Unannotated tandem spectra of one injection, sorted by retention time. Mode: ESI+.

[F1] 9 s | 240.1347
#1 [85.041,23.0]
#2 [127.086,94.4]
#3 [149.020,5.6]
#4 [156.085,5.4]
#5 [177.046,5.8]
#6 [195.122,7.1]
#7 [198.092,8.5]
#8 [198.125,9.4]
#9 [198.988,6.8]
#10 [240.135,100.0]

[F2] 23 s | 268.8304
#1 [104.993,83.9]
#2 [112.896,84.7]
#3 [136.939,3.2]
#4 [186.995,100.0]
#5 [268.831,15.4]

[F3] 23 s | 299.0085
#1 [116.893,11.9]
#2 [129.055,18.5]
#3 [130.936,14.6]
#4 [135.002,39.9]
#5 [166.952,15.9]
#6 [186.996,100.0]
#7 [216.928,13.1]
#8 [243.065,17.4]
#9 [268.831,17.6]
#10 [268.997,39.6]

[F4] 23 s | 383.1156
#1 [112.895,2.7]
#2 [120.966,8.9]
#3 [136.940,100.0]
#4 [202.969,34.1]
#5 [218.943,59.9]
#6 [284.805,2.4]
#7 [284.972,47.3]
#8 [300.946,78.2]

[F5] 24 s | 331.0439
#1 [56.963,8.3]
#2 [136.932,9.7]
#3 [150.967,23.2]
#4 [166.940,100.0]
#5 [225.042,12.9]
#6 [243.048,16.5]
#7 [249.069,9.7]
#8 [249.081,5.6]
#9 [287.039,18.8]
#10 [305.045,20.7]

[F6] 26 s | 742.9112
#1 [218.942,50.3]
#2 [234.916,54.5]
#3 [300.946,58.7]
#4 [316.920,100.0]
#5 [480.924,48.9]
#6 [496.898,61.7]
#7 [562.930,55.1]
#8 [578.900,50.6]
#9 [594.877,68.9]
#10 [742.911,94.3]

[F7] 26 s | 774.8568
#1 [218.943,35.0]
#2 [300.946,59.0]
#3 [316.920,93.1]
#4 [414.895,33.3]
#5 [480.924,57.5]
#6 [496.901,77.4]
#7 [578.904,64.6]
#8 [594.877,80.8]
#9 [742.909,59.7]
#10 [774.855,100.0]

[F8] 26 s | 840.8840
#1 [300.946,54.2]
#2 [316.920,100.0]
#3 [480.921,69.8]
#4 [496.897,79.4]
#5 [562.926,68.8]
#6 [578.901,83.1]
#7 [594.875,55.7]
#8 [660.906,51.1]
#9 [742.917,51.5]
#10 [840.894,79.9]

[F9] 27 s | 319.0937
#1 [94.929,6.0]
#2 [136.941,10.7]
#3 [138.938,12.8]
#4 [160.900,2.0]
#5 [176.930,2.0]
#6 [218.943,3.1]
#7 [220.941,4.2]
#8 [236.914,3.1]
#9 [274.908,5.6]
#10 [319.094,100.0]

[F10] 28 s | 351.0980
#1 [112.897,3.2]
#2 [176.876,3.8]
#3 [252.918,4.1]
#4 [268.994,4.9]
#5 [318.922,4.2]
#6 [319.050,4.4]
#7 [319.094,100.0]
#8 [319.129,6.5]
#9 [333.171,4.3]
#10 [351.100,59.3]

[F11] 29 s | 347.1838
#1 [121.065,7.4]
#2 [135.085,5.6]
#3 [264.970,7.9]
#4 [277.083,100.0]
#5 [277.171,14.7]
#6 [302.037,4.7]
#7 [303.031,18.7]
#8 [329.012,6.8]
#9 [329.207,11.0]
#10 [347.183,96.3]

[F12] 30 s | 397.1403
#1 [136.940,4.9]
#2 [267.119,7.3]
#3 [277.084,7.9]
#4 [281.099,5.0]
#5 [347.181,11.1]
#6 [369.171,5.7]
#7 [387.134,5.8]
#8 [387.181,100.0]
#9 [387.229,19.7]
#10 [397.144,37.0]

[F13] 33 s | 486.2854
#1 [100.113,3.1]
#2 [415.210,19.2]
#3 [441.210,2.1]
#4 [445.230,5.2]
#5 [469.338,5.4]
#6 [474.271,100.0]
#7 [486.279,10.7]

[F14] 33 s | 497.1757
#1 [387.187,6.6]
#2 [415.214,11.0]
#3 [437.186,33.3]
#4 [441.212,9.9]
#5 [445.219,6.6]
#6 [474.274,100.0]
#7 [479.172,5.9]
#8 [486.276,33.3]
#9 [486.368,8.8]
#10 [497.173,51.3]

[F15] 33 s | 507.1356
#1 [279.119,3.9]
#2 [425.133,100.0]
#3 [437.189,40.2]
#4 [474.278,50.7]
#5 [486.265,10.3]
#6 [486.301,5.2]
#7 [497.095,3.9]
#8 [497.168,55.3]
#9 [497.198,27.4]
#10 [507.134,14.5]

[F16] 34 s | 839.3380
#1 [425.135,23.6]
#2 [453.166,100.0]
#3 [839.337,11.4]

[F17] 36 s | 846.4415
#1 [119.086,14.2]
#2 [135.080,5.5]
#3 [281.139,13.1]
#4 [295.117,3.3]
#5 [397.200,3.3]
#6 [413.888,2.3]
#7 [415.210,100.0]
#8 [432.236,45.5]
#9 [846.438,24.4]

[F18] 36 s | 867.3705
#1 [453.165,100.0]
#2 [454.064,25.1]
#3 [454.243,7.8]
#4 [454.380,9.5]
#5 [454.409,11.7]
#6 [454.554,27.8]
#7 [454.721,22.4]
#8 [454.880,19.7]
#9 [455.056,12.1]
#10 [867.366,19.4]

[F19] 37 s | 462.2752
#1 [119.085,29.9]
#2 [120.088,20.3]
#3 [121.091,5.2]
#4 [135.080,8.6]
#5 [136.082,6.0]
#6 [283.143,4.6]
#7 [414.211,5.9]
#8 [416.217,6.9]
#9 [417.216,49.8]
#10 [462.274,100.0]

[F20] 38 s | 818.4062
#1 [119.085,12.2]
#2 [135.080,3.4]
#3 [281.137,5.8]
#4 [387.181,17.7]
#5 [404.206,8.2]
#6 [415.210,100.0]
#7 [432.236,51.0]
#8 [453.165,48.2]
#9 [535.160,4.0]
#10 [818.413,19.0]

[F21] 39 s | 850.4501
#1 [415.210,100.0]
#2 [416.212,54.6]
#3 [417.216,71.7]
#4 [418.218,51.5]
#5 [432.237,38.0]
#6 [433.240,30.1]
#7 [434.243,38.5]
#8 [435.246,32.3]
#9 [437.192,42.5]
#10 [850.450,50.1]

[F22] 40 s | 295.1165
#1 [105.070,4.0]
#2 [127.038,4.0]
#3 [133.064,100.0]
#4 [149.020,3.4]
#5 [151.074,4.5]
#6 [162.099,3.6]
#7 [179.144,5.8]
#8 [277.106,9.3]
#9 [277.216,29.1]
#10 [295.117,35.6]

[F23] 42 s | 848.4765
#1 [119.085,14.0]
#2 [120.089,5.3]
#3 [281.137,5.3]
#4 [282.140,4.4]
#5 [415.211,64.9]
#6 [416.215,100.0]
#7 [417.217,61.0]
#8 [432.237,31.6]
#9 [433.241,48.8]
#10 [434.243,32.3]

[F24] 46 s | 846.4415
#1 [119.085,9.3]
#2 [135.080,2.5]
#3 [281.138,7.0]
#4 [415.210,100.0]
#5 [432.237,29.1]
#6 [846.440,12.6]

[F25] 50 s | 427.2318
#1 [59.062,47.9]
#2 [133.086,1.4]
#3 [283.170,3.3]
#4 [284.171,1.3]
#5 [344.984,2.5]
#6 [409.305,4.9]
#7 [410.234,1.3]
#8 [410.280,4.0]
#9 [410.308,3.8]
#10 [427.234,100.0]

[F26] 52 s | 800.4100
#1 [119.085,9.9]
#2 [281.137,5.9]
#3 [313.119,9.5]
#4 [369.182,48.8]
#5 [386.208,24.3]
#6 [415.211,100.0]
#7 [432.237,28.7]
#8 [451.164,15.0]
#9 [524.260,3.2]
#10 [800.410,20.0]

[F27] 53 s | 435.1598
#1 [119.085,7.9]
#2 [120.089,2.9]
#3 [133.065,2.8]
#4 [135.080,3.2]
#5 [136.083,1.1]
#6 [281.137,1.4]
#7 [415.212,19.9]
#8 [417.218,1.2]
#9 [418.219,10.3]
#10 [435.155,100.0]

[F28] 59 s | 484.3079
#1 [88.113,28.9]
#2 [100.112,4.0]
#3 [133.085,5.2]
#4 [184.073,28.6]
#5 [327.199,8.6]
#6 [450.301,9.1]
#7 [467.324,3.4]
#8 [467.363,5.5]
#9 [468.308,100.0]
#10 [484.304,68.7]

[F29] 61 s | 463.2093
#1 [59.062,21.5]
#2 [149.022,8.5]
#3 [205.083,7.3]
#4 [313.138,5.8]
#5 [313.211,5.7]
#6 [417.218,5.3]
#7 [418.223,12.4]
#8 [422.178,22.9]
#9 [433.185,7.2]
#10 [463.211,100.0]

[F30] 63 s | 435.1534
#1 [285.106,2.6]
#2 [313.236,3.5]
#3 [372.310,53.6]
#4 [372.350,2.4]
#5 [402.321,3.1]
#6 [418.221,5.0]
#7 [419.181,68.8]
#8 [419.313,2.5]
#9 [419.345,2.5]
#10 [435.159,100.0]

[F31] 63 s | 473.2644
#1 [59.062,66.3]
#2 [161.133,3.2]
#3 [401.310,4.8]
#4 [435.158,9.1]
#5 [436.154,3.3]
#6 [436.344,3.5]
#7 [457.265,12.8]
#8 [457.354,3.4]
#9 [471.761,3.2]
#10 [473.265,100.0]

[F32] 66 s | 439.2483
#1 [119.086,23.7]
#2 [149.022,38.4]
#3 [261.112,10.9]
#4 [313.118,31.7]
#5 [331.039,13.8]
#6 [369.183,14.5]
#7 [373.177,11.5]
#8 [386.216,11.3]
#9 [391.171,100.0]
#10 [391.283,23.2]

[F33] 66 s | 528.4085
#1 [124.998,2.7]
#2 [133.085,4.3]
#3 [177.112,2.5]
#4 [184.073,46.5]
#5 [311.258,2.4]
#6 [371.227,7.2]
#7 [476.313,11.9]
#8 [494.324,100.0]
#9 [511.384,10.8]
#10 [528.410,41.1]

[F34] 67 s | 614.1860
#1 [124.999,3.0]
#2 [184.073,94.9]
#3 [550.327,7.7]
#4 [555.168,6.7]
#5 [568.337,100.0]
#6 [614.180,44.6]

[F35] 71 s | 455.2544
#1 [59.062,29.3]
#2 [263.127,15.7]
#3 [299.155,10.4]
#4 [397.200,79.3]
#5 [399.324,18.7]
#6 [440.354,17.3]
#7 [442.269,10.5]
#8 [442.350,100.0]
#9 [442.383,14.4]
#10 [455.253,34.7]

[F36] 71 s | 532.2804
#1 [104.107,4.8]
#2 [384.051,2.8]
#3 [385.273,100.0]
#4 [473.202,14.2]
#5 [526.291,50.1]
#6 [526.344,7.2]
#7 [532.277,87.5]

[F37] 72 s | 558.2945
#1 [162.954,4.1]
#2 [184.073,23.4]
#3 [185.076,8.3]
#4 [186.077,6.1]
#5 [499.221,21.9]
#6 [528.334,3.3]
#7 [542.326,2.3]
#8 [545.339,1.3]
#9 [546.345,54.3]
#10 [558.294,100.0]

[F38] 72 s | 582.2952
#1 [86.096,0.6]
#2 [162.955,3.2]
#3 [499.220,6.3]
#4 [523.221,23.6]
#5 [528.337,0.7]
#6 [546.343,5.6]
#7 [558.294,23.2]
#8 [580.432,0.5]
#9 [582.294,100.0]

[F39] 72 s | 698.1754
#1 [521.142,3.2]
#2 [523.219,5.8]
#3 [547.220,34.1]
#4 [558.295,2.3]
#5 [582.294,21.8]
#6 [606.294,100.0]
#7 [626.142,2.3]
#8 [638.158,3.1]
#9 [656.165,15.9]
#10 [698.182,6.8]

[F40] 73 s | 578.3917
#1 [184.073,47.1]
#2 [383.253,2.7]
#3 [502.327,4.9]
#4 [507.248,34.2]
#5 [515.276,3.5]
#6 [520.338,100.0]
#7 [566.320,52.7]
#8 [567.324,2.7]
#9 [574.344,8.3]
#10 [578.387,12.1]

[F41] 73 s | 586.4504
#1 [184.073,37.3]
#2 [415.254,9.0]
#3 [451.169,5.4]
#4 [502.332,4.6]
#5 [507.248,17.5]
#6 [520.338,100.0]
#7 [566.319,28.9]
#8 [578.397,10.1]
#9 [582.284,4.2]
#10 [586.451,37.8]

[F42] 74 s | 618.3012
#1 [184.074,27.7]
#2 [502.258,2.6]
#3 [526.332,7.3]
#4 [544.337,100.0]
#5 [558.287,5.8]
#6 [602.327,2.5]
#7 [602.390,5.4]
#8 [618.305,45.8]

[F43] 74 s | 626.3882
#1 [104.108,3.0]
#2 [184.072,17.1]
#3 [544.337,24.5]
#4 [550.328,2.5]
#5 [558.285,2.7]
#6 [559.166,4.2]
#7 [568.338,100.0]
#8 [618.184,13.5]
#9 [618.304,25.6]
#10 [626.386,9.0]

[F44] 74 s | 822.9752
#1 [184.072,18.4]
#2 [544.335,10.3]
#3 [550.326,8.4]
#4 [558.285,4.7]
#5 [566.305,4.4]
#6 [568.336,100.0]
#7 [618.181,11.6]
#8 [618.303,8.5]
#9 [626.326,23.9]
#10 [626.392,7.4]

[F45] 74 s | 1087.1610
#1 [184.072,9.8]
#2 [520.335,16.7]
#3 [526.328,2.7]
#4 [544.338,57.7]
#5 [568.336,5.0]
#6 [647.438,2.3]
#7 [1063.669,100.0]
#8 [1087.158,12.5]

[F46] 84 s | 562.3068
#1 [124.999,2.7]
#2 [184.073,45.2]
#3 [185.076,7.8]
#4 [186.078,4.8]
#5 [528.335,12.7]
#6 [545.339,3.0]
#7 [546.346,100.0]
#8 [562.299,4.1]

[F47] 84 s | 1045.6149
#1 [520.338,41.0]
#2 [526.332,3.3]
#3 [544.338,100.0]
#4 [1045.624,77.3]

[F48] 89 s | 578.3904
#1 [184.073,32.6]
#2 [313.274,3.0]
#3 [459.248,10.0]
#4 [502.328,5.6]
#5 [518.321,49.0]
#6 [520.340,100.0]
#7 [526.328,6.7]
#8 [544.339,43.0]
#9 [561.275,3.9]
#10 [578.391,9.5]

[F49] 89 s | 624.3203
#1 [184.072,28.6]
#2 [459.250,11.6]
#3 [483.250,8.4]
#4 [502.329,11.0]
#5 [518.319,49.2]
#6 [520.339,100.0]
#7 [542.319,18.0]
#8 [578.331,11.3]
#9 [578.382,8.4]
#10 [624.320,14.5]

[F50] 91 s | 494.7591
#1 [104.108,15.2]
#2 [124.997,5.4]
#3 [181.026,5.1]
#4 [184.073,100.0]
#5 [185.075,3.9]
#6 [240.102,3.3]
#7 [311.258,2.2]
#8 [476.313,26.3]
#9 [477.322,3.1]

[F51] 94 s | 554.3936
#1 [184.072,29.6]
#2 [478.328,5.1]
#3 [496.339,100.0]
#4 [528.343,4.3]
#5 [546.352,19.5]
#6 [554.391,8.1]

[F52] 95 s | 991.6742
#1 [104.107,0.7]
#2 [184.073,3.4]
#3 [478.328,4.0]
#4 [494.750,0.7]
#5 [496.337,29.2]
#6 [510.354,1.4]
#7 [599.437,4.5]
#8 [600.465,0.7]
#9 [988.484,3.6]
#10 [991.664,100.0]

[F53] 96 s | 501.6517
#1 [184.074,11.7]
#2 [185.076,7.4]
#3 [186.078,9.3]
#4 [187.084,2.8]
#5 [443.274,2.6]
#6 [481.339,11.6]
#7 [499.347,100.0]

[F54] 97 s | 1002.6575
#1 [371.227,9.0]
#2 [496.339,27.0]
#3 [497.343,3.1]
#4 [518.320,14.9]
#5 [556.440,24.5]
#6 [991.671,100.0]
#7 [992.676,17.2]
#8 [1002.661,22.9]

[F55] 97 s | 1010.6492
#1 [496.341,8.2]
#2 [518.323,3.7]
#3 [526.304,3.4]
#4 [534.294,3.5]
#5 [762.980,3.8]
#6 [991.674,25.8]
#7 [992.672,4.8]
#8 [1002.660,78.5]
#9 [1003.161,39.6]
#10 [1010.648,100.0]

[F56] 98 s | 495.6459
#1 [86.098,4.5]
#2 [104.108,23.0]
#3 [125.000,6.5]
#4 [184.074,100.0]
#5 [258.110,3.0]
#6 [313.273,7.6]
#7 [419.254,2.6]
#8 [478.329,44.1]

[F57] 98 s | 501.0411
#1 [124.998,5.0]
#2 [184.072,59.1]
#3 [185.075,27.2]
#4 [186.077,21.6]
#5 [314.280,3.3]
#6 [315.279,5.5]
#7 [480.334,21.1]
#8 [496.758,2.0]
#9 [498.345,100.0]

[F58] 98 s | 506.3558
#1 [104.107,6.7]
#2 [184.074,19.8]
#3 [185.074,10.0]
#4 [186.078,8.2]
#5 [421.284,4.0]
#6 [480.334,36.9]
#7 [498.344,100.0]
#8 [500.348,8.8]
#9 [501.351,10.4]
#10 [506.361,51.1]

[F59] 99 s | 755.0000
#1 [104.108,3.2]
#2 [184.072,7.7]
#3 [459.247,19.1]
#4 [478.329,4.9]
#5 [496.338,77.5]
#6 [497.344,5.0]
#7 [518.320,100.0]
#8 [519.324,7.2]
#9 [533.343,37.9]

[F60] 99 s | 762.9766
#1 [104.107,13.5]
#2 [459.247,10.2]
#3 [478.327,11.8]
#4 [496.338,35.4]
#5 [515.313,6.6]
#6 [518.319,30.7]
#7 [534.289,5.3]
#8 [754.993,18.1]
#9 [755.495,6.0]
#10 [762.979,100.0]

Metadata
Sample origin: Mus musculus
Preparation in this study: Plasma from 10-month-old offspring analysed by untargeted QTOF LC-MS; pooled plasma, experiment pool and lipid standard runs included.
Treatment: maternal Western diet plus BPA
Material: plasma
Time: 10 months
Dataset: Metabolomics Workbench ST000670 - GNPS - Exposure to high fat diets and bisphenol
